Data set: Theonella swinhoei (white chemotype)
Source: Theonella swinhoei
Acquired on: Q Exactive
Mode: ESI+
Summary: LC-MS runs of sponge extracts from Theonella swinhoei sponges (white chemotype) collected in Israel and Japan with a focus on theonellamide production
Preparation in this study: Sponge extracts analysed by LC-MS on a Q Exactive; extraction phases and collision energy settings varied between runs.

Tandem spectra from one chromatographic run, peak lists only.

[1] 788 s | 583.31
mass: 133.0860 173.0597 167.0703 301.1433 227.2005 345.1694 177.1125 255.1382 169.1010 197.1176
Intensity: 999 493 485 379 351 250 232 219 158 144

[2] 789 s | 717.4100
mass: 173.0599 177.1118 285.1120 255.1383 329.1371 227.2007 211.1484 287.1271 257.1171 369.1911
Intensity: 999 721 713 677 562 561 548 479 445 444

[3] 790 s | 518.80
mass: 113.0601 133.0860 299.0615 167.0700 173.0597 197.1171 239.1268 177.1116 175.0754 167.0552
Intensity: 999 552 402 318 166 150 131 126 125 122

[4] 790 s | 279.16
mass: 179.0001 149.0233 160.9895 118.9428 136.9532 180.0025 150.0267 177.0050 113.0600 90.9482
Intensity: 999 618 510 171 166 65 58 48 36 32

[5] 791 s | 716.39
mass: 173.0600 255.1382 285.1122 345.1695 329.1384 177.1125 227.2007 301.1440 211.1484 257.1171
Intensity: 999 779 604 599 572 556 511 494 438 397

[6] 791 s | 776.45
mass: 255.1380 301.1434 345.1696 211.1482 173.0599 327.1594 237.1277 169.1012 177.1124 273.1489
Intensity: 999 773 726 633 429 375 289 280 272 238

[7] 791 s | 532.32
mass: 113.0601 133.0861 173.0597 167.0704 189.0910 177.1125 225.1116 161.0962 185.0959 187.1119
Intensity: 999 520 154 135 119 114 102 92 82 73

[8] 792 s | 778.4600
mass: 255.1380 211.1483 301.1436 369.1907 345.1696 173.0599 177.1124 239.1277 367.2127 169.1012
Intensity: 999 889 789 657 655 523 404 324 311 309

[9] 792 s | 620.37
mass: 133.0860 225.1118 173.0596 177.1125 239.1277 187.1121 167.0706 153.0909 181.1220 241.1432
Intensity: 999 296 273 269 247 166 152 141 135 134

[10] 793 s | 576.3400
mass: 133.0860 173.0598 177.1125 225.1118 167.0702 187.1118 239.1274 185.0960 189.0910 241.1431
Intensity: 999 241 241 190 172 161 158 123 109 109

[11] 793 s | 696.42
mass: 113.0601 133.0861 241.1434 197.1172 239.1274 105.0339 179.1066 151.1117 173.0598 114.0634
Intensity: 999 301 200 166 138 115 112 74 72 65

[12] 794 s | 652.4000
mass: 241.1434 197.1173 239.1274 179.1067 173.0599 650.3231 177.1124 151.1118 175.0757 195.1019
Intensity: 999 841 724 431 380 302 300 261 225 209

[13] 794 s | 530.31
mass: 113.0601 133.0860 185.0961 177.1122 189.0910 167.0703 173.0598 161.0962 241.0856 225.1115
Intensity: 999 599 171 164 161 137 131 120 84 80

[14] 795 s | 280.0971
mass: 179.0001 149.0233 118.9429 160.9895 136.9532 57.0707 90.9483 150.0267 180.0026 113.0600
Intensity: 999 768 490 449 432 133 80 79 67 45

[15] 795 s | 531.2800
mass: 113.0600 133.0860 189.0910 173.0598 167.0704 161.0961 177.1125 185.0962 225.1114 187.1118
Intensity: 999 464 155 126 122 120 106 105 78 74

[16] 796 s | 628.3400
mass: 133.0860 173.0597 301.1432 345.1691 227.2004 255.1379 177.1123 215.1068 169.1009 273.1489
Intensity: 999 767 424 402 277 273 269 236 220 182

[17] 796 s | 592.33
mass: 133.0861 225.1121 173.0597 285.0098 177.1126 167.0703 241.1434 157.0864 163.0753 197.1173
Intensity: 999 683 319 297 284 215 205 193 182 182

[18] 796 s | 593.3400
mass: 133.0860 225.1119 285.0095 173.0597 167.0703 177.1126 355.0698 241.1432 157.0861 197.1172
Intensity: 999 579 437 398 258 252 239 216 194 193

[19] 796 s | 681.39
mass: 225.1120 173.0598 241.1434 177.1124 179.1068 197.1173 163.0754 167.0705 239.1275 153.0912
Intensity: 999 491 371 299 261 255 220 191 186 166

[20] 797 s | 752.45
mass: 239.1280 241.1436 240.1315 195.1021 177.0916 197.1172 177.1127 173.0600 179.1068 367.2125
Intensity: 999 272 149 142 133 127 126 119 94 92

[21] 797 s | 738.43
mass: 113.0601 133.0861 239.1277 241.1433 197.1172 105.0340 179.1067 173.0598 177.1123 151.1118
Intensity: 999 317 220 173 134 133 92 86 65 61

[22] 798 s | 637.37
mass: 133.0861 225.1120 173.0598 177.1123 241.1436 167.0704 163.0752 197.1170 179.1065 239.1274
Intensity: 999 815 504 312 274 264 190 186 184 170

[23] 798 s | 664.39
mass: 239.1276 241.1434 153.0910 173.0598 225.1120 177.1125 187.1119 197.1172 167.0705 240.1314
Intensity: 999 382 350 329 290 271 224 204 196 165

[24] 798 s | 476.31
mass: 113.0600 133.0860 105.0339 167.0701 189.0909 106.0523 177.1120 173.0598 185.0963 239.1277
Intensity: 999 659 219 206 171 132 130 100 87 77

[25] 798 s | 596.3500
mass: 133.0860 173.0598 177.1125 167.0703 185.0962 239.1272 285.0089 153.0911 225.1103 286.0097
Intensity: 999 261 248 223 170 123 109 91 89 87

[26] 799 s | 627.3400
mass: 133.0861 173.0598 227.2005 177.1125 301.1439 345.1695 167.0705 255.1383 285.1116 239.1273
Intensity: 999 639 389 287 286 245 244 199 192 188

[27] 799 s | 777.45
mass: 301.1433 345.1695 255.1379 173.0598 211.1482 273.1487 302.1468 346.1728 169.1012 227.1429
Intensity: 999 874 597 418 333 329 261 260 256 208

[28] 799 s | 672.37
mass: 173.0598 301.1431 345.1696 255.1377 169.1011 177.1123 215.1066 227.2006 273.1486 227.1432
Intensity: 999 765 759 372 340 336 319 311 281 279

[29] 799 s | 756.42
mass: 241.1435 173.0599 323.1632 197.1172 413.1952 239.1281 177.1125 179.1068 167.0705 295.1687
Intensity: 999 760 454 430 422 412 327 297 275 251

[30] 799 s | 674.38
mass: 173.0598 177.1125 239.1276 227.2007 167.0704 287.1277 241.1435 217.0853 169.1013 197.0963
Intensity: 999 682 549 429 425 393 370 330 316 308
